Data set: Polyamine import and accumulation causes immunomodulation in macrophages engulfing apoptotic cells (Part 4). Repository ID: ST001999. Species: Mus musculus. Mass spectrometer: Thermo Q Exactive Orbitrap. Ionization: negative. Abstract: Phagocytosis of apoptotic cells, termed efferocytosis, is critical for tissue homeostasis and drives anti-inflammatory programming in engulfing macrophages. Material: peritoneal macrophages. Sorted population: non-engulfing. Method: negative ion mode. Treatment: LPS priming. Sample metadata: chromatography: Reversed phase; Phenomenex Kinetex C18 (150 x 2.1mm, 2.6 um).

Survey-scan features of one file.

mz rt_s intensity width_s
299.044 233 1.9e4 7
125.071 233 1.6e4 3
116.053 233 1.3e4 3
132.922 233 1.6e5 6
256.902 233 8.5e4 12
66.016 233 8.4e4 16
117.044 233 6.5e4 25
138.889 233 5.8e4 13
116.924 233 5.0e4 24
161.099 233 3.6e4 15
505.988 233 2.8e4 14
208.934 233 2.8e4 12
156.004 233 2.0e4 21
255.918 233 1.2e4 3
115.029 234 7.7e4 89
146.054 234 2.8e4 19
218.898 234 2.5e4 8
372.862 234 2.1e4 10
203.056 234 1.9e4 4
118.950 234 1.9e4 7
222.124 234 1.6e4 15
188.057 234 2.5e4 19
191.093 234 2.4e4 19
219.088 234 1.6e4 4
171.047 234 1.6e4 13
295.831 234 4.9e4 13
170.046 234 2.3e4 11
225.089 234 2.1e4 12
176.057 234 2.0e4 22
119.047 234 1.8e4 18
172.051 234 1.6e4 4
198.917 234 1.4e4 3
115.989 235 5.6e4 29
273.883 235 1.9e4 15
111.038 235 1.8e4 22
203.093 235 1.8e4 16
155.035 235 1.6e4 7
218.068 235 1.6e4 6
275.878 235 1.5e4 6
94.003 235 1.6e5 5
112.014 235 1.2e5 5
66.008 235 1.1e5 6
93.019 235 1.0e5 1
178.061 235 8.0e4 29
135.030 235 6.2e4 21
127.025 235 4.8e4 4
123.030 235 4.6e4 7
124.014 235 3.8e4 10
68.024 235 3.3e4 6
109.014 235 3.2e4 10
109.998 235 2.7e4 7
139.061 235 2.4e4 23
214.073 235 2.3e4 20
191.019 235 2.1e4 18
151.014 235 2.0e4 15
102.029 235 2.0e4 27
99.027 235 1.7e4 2
174.946 236 9.1e4 27
135.944 236 2.9e4 10
355.851 236 1.3e4 3
93.027 236 9.1e4 21
96.976 236 4.7e4 53
159.030 236 3.5e4 19
136.897 236 3.4e4 10
96.983 236 1.6e4 6
338.988 236 1.5e4 3
272.883 236 9.6e4 13
192.910 236 7.5e4 20
232.978 236 2.7e4 27
93.021 236 2.1e4 11
129.044 236 2.1e4 20
91.026 236 1.9e4 20
103.029 236 1.8e4 4
84.950 236 1.6e4 9
157.061 237 5.7e4 29
292.836 237 2.3e4 13
196.909 237 2.2e4 18
118.003 237 1.9e4 20
92.013 237 1.6e4 16
131.984 237 1.4e4 5
125.071 237 1.2e4 3
106.047 237 3.8e4 17
117.019 237 2.6e4 6
176.082 237 2.4e4 15
201.077 237 2.1e4 21
149.082 237 1.4e4 15
174.041 237 1.2e4 3
92.032 237 1.2e5 25
285.083 237 5.9e4 16
84.019 237 5.9e4 19
171.076 237 3.8e4 27
188.093 237 2.0e4 17
154.025 237 1.8e4 19
120.995 237 1.3e4 12
174.066 238 2.7e4 20
178.072 238 1.3e4 4
117.037 238 1.3e4 3
153.041 238 2.0e4 19
158.054 238 1.4e4 3
148.070 238 1.2e4 7
